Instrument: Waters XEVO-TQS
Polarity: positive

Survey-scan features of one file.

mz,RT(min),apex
130.031,0.25,7.0e7
148.026,0.25,6.9e7
130.159,0.25,6.8e7
130.223,0.25,6.6e7
130.095,0.25,6.5e7
129.903,0.25,6.3e7
129.839,0.25,6.2e7
148.154,0.25,6.2e7
129.967,0.25,6.1e7
147.962,0.25,6.0e7
129.775,0.25,5.8e7
147.898,0.25,5.7e7
130.287,0.25,5.6e7
147.770,0.25,5.5e7
148.282,0.25,5.2e7
148.346,0.25,5.1e7
130.351,0.25,5.0e7
129.711,0.25,4.7e7
129.647,0.25,4.5e7
129.583,0.25,4.3e7
130.415,0.25,3.9e7
144.120,0.29,9.8e7
144.888,0.32,1.3e8
134.002,0.32,1.3e8
161.666,0.32,1.3e8
133.938,0.32,1.3e8
134.194,0.32,1.3e8
134.130,0.32,1.3e8
133.873,0.32,1.3e8
144.760,0.32,1.3e8
134.258,0.32,1.3e8
144.952,0.32,1.3e8
144.696,0.32,1.3e8
145.080,0.32,1.3e8
134.386,0.32,1.3e8
134.322,0.32,1.3e8
133.745,0.32,1.3e8
133.809,0.32,1.3e8
144.440,0.32,1.3e8
145.016,0.32,1.3e8
